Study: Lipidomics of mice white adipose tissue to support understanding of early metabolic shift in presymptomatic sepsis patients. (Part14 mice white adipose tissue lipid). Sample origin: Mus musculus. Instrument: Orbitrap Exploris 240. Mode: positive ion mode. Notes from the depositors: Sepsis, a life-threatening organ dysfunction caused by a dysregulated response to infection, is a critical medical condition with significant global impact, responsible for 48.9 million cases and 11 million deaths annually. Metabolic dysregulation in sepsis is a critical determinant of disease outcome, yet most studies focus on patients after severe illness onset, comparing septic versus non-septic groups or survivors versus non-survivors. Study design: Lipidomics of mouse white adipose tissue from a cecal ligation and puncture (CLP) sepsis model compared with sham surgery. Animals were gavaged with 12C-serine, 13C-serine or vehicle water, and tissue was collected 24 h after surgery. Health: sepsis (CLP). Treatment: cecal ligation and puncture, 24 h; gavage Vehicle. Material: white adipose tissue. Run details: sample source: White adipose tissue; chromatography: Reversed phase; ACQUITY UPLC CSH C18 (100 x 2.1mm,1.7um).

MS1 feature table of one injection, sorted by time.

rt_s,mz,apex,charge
589,738.543,4.9e6,1
589,587.408,1.6e6,1
589,950.248,1.4e6,1
589,662.509,1.1e6,1
589,617.497,9.5e5,1
589,692.524,8.7e5,1
590,922.217,2.2e6,1
590,838.218,1.3e6,-
590,936.232,1.0e6,1
590,594.509,8.0e5,-
590,637.424,7.3e5,1
590,621.449,7.8e5,1
591,616.493,2.3e6,-
591,604.494,7.2e5,1
592,580.530,1.2e6,-
592,700.528,4.9e6,1
592,547.434,8.1e5,1
592,740.552,7.0e5,-
594,653.619,7.5e5,1
594,662.536,1.1e6,1
596,489.428,7.8e5,1
596,610.504,1.8e6,1
596,641.476,9.3e5,-
597,690.567,1.5e6,1
599,484.472,1.1e6,1
600,750.544,6.8e6,-
600,467.446,2.0e6,1
600,540.535,1.0e6,1
601,538.519,9.8e5,-
601,512.504,8.1e5,-
601,664.550,7.8e5,1
602,751.547,3.5e6,-
602,496.472,8.1e5,1
603,768.554,1.3e6,1
603,552.535,9.5e5,1
603,750.590,7.6e5,-
604,752.552,1.0e6,-
605,748.585,6.0e6,1
606,475.451,1.1e6,-
606,748.644,9.7e5,1
606,515.444,8.9e5,1
606,697.535,7.4e5,-
606,693.586,1.1e6,-
607,726.543,4.5e6,1
607,808.583,3.8e6,1
608,493.462,1.9e6,1
608,1012.267,1.1e6,1
608,674.537,9.3e5,1
608,510.488,8.1e5,1
608,566.551,7.3e5,-
608,710.511,7.0e5,1
608,984.237,5.4e6,1
608,592.494,3.0e6,1
608,692.583,2.5e6,-
608,224.128,9.7e5,-
608,824.557,9.0e5,1
608,1041.299,7.5e5,1
610,741.524,1.1e6,1
610,613.424,8.2e5,1
611,597.449,1.1e6,-
612,1436.069,1.7e6,1
612,502.431,1.2e6,-
612,461.435,1.0e6,-
612,802.491,7.1e5,1
612,740.519,2.5e6,-
612,662.536,2.2e6,1
612,620.526,8.1e5,-
613,667.492,9.7e5,1
614,501.428,3.3e6,-
614,479.446,1.5e6,1
616,1044.203,3.4e6,1
616,615.460,9.3e5,1
616,630.509,1.8e6,1
616,678.567,8.2e5,-
617,634.540,1.3e6,1
617,1100.266,9.4e5,1
617,652.552,8.6e5,1
617,635.466,8.1e5,1
618,610.504,2.1e6,1
618,662.572,7.6e5,1
619,606.508,3.3e6,1
619,540.535,7.4e5,1
621,609.449,5.4e6,1
621,467.446,1.2e6,1
621,646.541,9.7e5,1
621,675.439,6.5e6,1
621,625.423,3.9e6,1
621,403.284,2.4e6,1
621,696.557,1.4e6,1
621,574.453,1.1e6,-
622,682.541,5.2e6,1
622,632.525,3.1e6,1
622,863.253,2.5e6,-
622,596.525,2.3e6,1
622,865.249,9.4e5,1
622,624.556,9.2e5,1
623,491.446,2.0e6,-
623,661.471,1.1e6,-
623,427.284,1.0e6,1
624,573.449,3.2e6,-
624,862.251,3.0e6,-
624,864.251,2.1e6,-
624,598.505,1.1e6,-
625,820.193,1.0e6,1
625,779.251,7.4e5,-
625,385.274,3.5e6,1
625,313.274,1.5e6,1
625,589.423,1.4e6,-
625,638.535,1.1e6,1
625,643.490,8.4e5,1
625,721.480,7.4e5,1
626,700.552,2.6e6,1
626,876.267,1.0e6,1
626,848.616,1.0e6,1
626,841.644,9.4e5,-
626,492.450,8.3e5,-
626,610.540,8.2e5,1
627,635.443,3.6e6,1
627,619.470,3.0e6,1
627,818.194,2.5e6,-
627,819.191,2.2e6,-
627,597.488,1.4e6,-
627,359.028,9.4e5,-
627,705.508,8.7e5,-
627,562.519,8.3e5,1
627,790.535,3.5e6,1
627,817.193,2.8e6,-
627,203.086,1.6e6,-
627,1044.329,1.0e6,1
627,627.535,7.6e5,-
627,1023.215,7.3e5,-
628,203.081,9.2e5,-
628,212.237,8.4e5,-
629,999.426,1.5e6,1
629,806.503,8.6e5,1
629,1000.178,1.2e6,1
629,999.180,1.2e6,-
629,299.062,1.1e6,-
629,667.494,1.1e6,1
629,268.978,7.3e5,-
630,202.078,6.6e6,-
630,1041.332,3.0e6,1
630,355.070,1.1e6,1
630,964.254,1.1e6,-
630,963.251,9.5e5,-
631,751.561,3.3e6,-
631,666.463,2.2e6,-
631,1019.217,2.0e6,1
631,965.253,1.1e6,-
631,721.508,9.1e5,-
631,706.496,6.8e6,1
631,694.496,9.8e5,1
632,748.585,6.4e6,1
632,1398.989,5.5e6,1
632,662.536,3.8e6,1
632,1040.330,3.6e6,-
632,674.536,8.7e5,-
632,1006.238,8.0e5,1
632,1005.234,7.8e5,-
632,750.558,6.1e6,-
632,1342.927,3.9e6,1
632,701.410,2.6e6,1
632,439.415,2.6e6,1
632,1043.336,1.8e6,-
632,838.633,1.6e6,1
632,1039.315,1.6e6,-
632,1025.300,9.6e5,-
632,778.587,8.0e5,1
632,238.099,7.1e5,-
632,966.252,7.0e5,-
633,752.560,4.1e6,1
634,766.576,1.4e6,-
634,794.569,6.2e6,1
638,461.435,7.1e5,-
639,678.567,9.8e5,1
640,540.535,6.7e6,1
640,984.237,3.0e6,1
640,339.289,2.7e6,1
640,651.575,2.3e6,1
640,489.430,1.8e6,1
640,562.517,1.4e6,1
640,666.567,9.2e5,1
641,615.439,4.8e6,1
641,620.526,1.1e6,1
641,613.625,8.9e5,1
642,659.465,1.5e6,1
642,790.612,1.4e6,-
642,650.572,5.0e6,-
642,636.556,3.2e6,1
643,623.544,3.1e6,-
643,675.439,1.3e6,-
643,682.541,7.6e5,-
644,645.449,7.4e5,1
645,624.520,2.5e6,1
645,684.557,1.1e6,1
645,652.551,1.0e6,1
645,629.476,1.0e6,1
646,681.586,9.3e5,1
646,661.482,1.7e6,1
647,677.455,1.2e6,1
647,466.434,8.2e5,-
647,487.412,7.9e5,1
648,680.582,1.9e6,-
649,465.430,2.5e6,-
649,824.615,2.0e6,1
650,640.529,1.3e6,1
651,822.637,7.7e5,1
652,834.220,2.5e6,1
652,836.617,2.5e6,-
652,796.581,8.5e5,1
652,639.497,8.2e5,1
653,634.541,2.0e6,1
653,479.446,1.0e6,1
654,798.600,4.4e6,1
654,837.620,1.3e6,-
654,794.607,8.8e5,1
656,451.451,1.5e6,1
657,656.525,4.3e6,1
657,801.650,3.1e6,1
657,814.623,1.9e6,-
657,469.462,8.3e5,1
658,599.504,9.0e5,-
658,616.530,1.4e6,1
659,774.544,1.1e6,1
659,726.543,9.6e5,1
659,510.488,7.1e5,-
659,427.284,7.6e5,1
660,776.559,6.1e6,1
661,647.465,2.7e6,1
662,670.541,7.7e5,1
663,618.510,1.0e6,1
665,770.606,7.2e5,-
667,467.446,2.3e6,1
667,489.428,1.2e6,1
670,645.450,1.3e6,1
670,559.433,9.3e5,1
670,629.476,2.6e6,1
670,680.583,2.0e6,1
670,652.551,1.5e6,-
670,540.499,8.7e5,-
670,596.561,7.8e5,1
670,545.454,7.2e5,1
671,747.609,5.3e6,-
671,800.615,1.7e6,-
671,1044.204,1.5e6,1
671,523.472,1.2e6,1
671,674.536,1.2e6,1
671,666.567,9.8e5,1
672,688.552,7.6e5,1
673,824.616,1.3e6,1
674,702.543,4.3e6,1
674,748.612,1.3e6,1
674,801.617,7.8e5,-
676,658.541,2.7e6,-
676,672.557,1.1e6,1
676,403.284,1.1e6,1
678,651.439,5.1e6,1
679,636.468,3.1e6,1
679,659.545,1.2e6,-
680,676.527,4.7e6,1
680,361.274,1.2e6,1
680,590.515,1.8e6,1
682,580.494,2.8e6,1
682,585.449,1.3e6,1
682,601.423,7.9e5,1
683,828.667,1.8e6,1
685,827.664,3.4e6,-
686,712.289,9.5e5,1
686,556.494,8.9e5,-
686,561.449,1.1e6,1
688,772.621,1.7e6,1
690,755.578,1.1e6,1
691,796.622,1.3e6,1
692,754.574,2.4e6,-
692,517.459,9.3e5,1
692,481.462,9.1e5,1
693,744.554,4.7e6,1
693,650.536,4.3e6,1
693,495.477,2.7e6,1
693,512.504,1.1e6,1
693,554.551,9.8e5,1
693,568.567,1.2e6,1
693,540.535,1.1e6,1
694,692.583,2.0e6,1
694,748.646,9.4e5,-
695,655.491,1.7e6,1
696,616.530,7.9e5,1
697,582.509,1.3e6,1
697,611.465,1.3e6,1
697,671.465,1.1e6,-
697,634.540,9.3e5,1
698,766.611,1.3e6,1
698,717.577,8.0e5,-
699,1404.079,1.5e6,-
699,606.509,3.5e6,1
699,800.616,1.6e6,1
699,627.439,8.0e5,1
699,649.560,7.6e5,-
699,786.496,7.1e5,1
700,718.600,5.0e6,1
700,724.525,2.6e6,1
700,625.481,1.7e6,-
700,762.599,1.1e6,1
700,641.454,9.0e5,1
700,571.509,8.0e5,1
701,663.454,2.5e6,1
701,668.525,2.0e6,1
701,794.569,1.5e6,1
701,774.626,7.3e5,-
701,620.525,4.9e6,1
701,662.572,1.2e6,1
701,1405.082,1.1e6,1
701,775.634,9.4e5,1
703,648.557,1.7e6,-
703,660.557,1.0e6,1
704,653.454,8.2e5,-
705,632.525,3.6e6,1
705,732.554,2.4e6,1
705,770.569,4.3e6,1
705,637.482,1.5e6,1
705,1044.203,1.3e6,1
705,758.606,9.2e5,-
706,656.525,1.8e6,1
706,750.661,9.0e5,1
707,479.482,7.6e5,-
709,740.559,7.6e5,-
709,699.553,9.8e5,-
711,694.598,2.8e6,1
711,705.507,8.7e5,1
713,700.552,3.8e6,1
714,638.535,1.0e6,1
714,395.388,9.9e5,1
714,812.617,7.7e5,-
715,575.504,1.0e6,1
717,618.509,6.4e6,1
717,403.284,8.7e5,1
717,728.558,3.5e6,1
717,785.653,2.7e6,1
717,759.639,2.5e6,1
718,623.465,1.8e6,1
719,639.439,1.3e6,-
720,778.575,1.2e6,1
722,766.574,9.6e5,1
723,776.639,7.2e5,-
724,629.454,6.0e6,1
724,650.572,4.3e6,1
724,489.430,3.0e6,1
724,353.305,3.7e6,1
724,984.237,2.8e6,1
724,628.530,1.0e6,1
725,582.509,3.1e6,1
725,587.465,1.5e6,1
725,591.498,8.1e5,-
726,379.284,9.0e5,-
726,908.239,8.1e5,-
728,909.239,7.2e5,1
729,495.477,1.2e6,1
731,1044.204,1.3e6,-
731,1046.203,1.1e6,1
732,692.583,3.5e6,1
732,720.614,1.5e6,1
733,748.646,1.9e6,1
733,1045.204,1.2e6,-
734,697.538,1.6e6,1
735,676.552,1.2e6,1
736,453.430,9.0e5,1
736,748.608,1.4e6,1
737,688.200,9.9e5,-
740,662.535,7.6e5,1
742,760.636,1.5e6,-
742,521.493,7.7e5,1
742,699.553,2.9e6,1
743,744.616,4.4e6,1
743,750.660,3.7e6,1
744,736.647,9.0e5,-
744,666.566,2.3e6,1
744,722.629,2.3e6,1
744,644.494,1.3e6,-
744,715.527,1.2e6,1
744,743.592,8.6e5,-
745,680.583,1.2e6,1
745,660.467,7.6e5,-
746,789.544,7.2e5,-
747,659.465,1.7e6,-
747,725.500,1.7e6,-
747,203.086,7.1e5,-
748,643.491,3.3e6,-
748,788.691,1.3e6,-
749,202.078,3.1e6,-
749,413.785,7.3e5,2
750,815.668,3.7e6,1
750,826.573,1.8e6,1
750,785.653,1.1e6,1
751,920.330,2.3e6,1
751,872.569,1.0e6,1
752,634.541,1.7e6,1
752,949.361,7.7e5,1
757,814.632,5.7e6,-
759,908.239,3.3e6,1
761,644.525,1.8e6,1
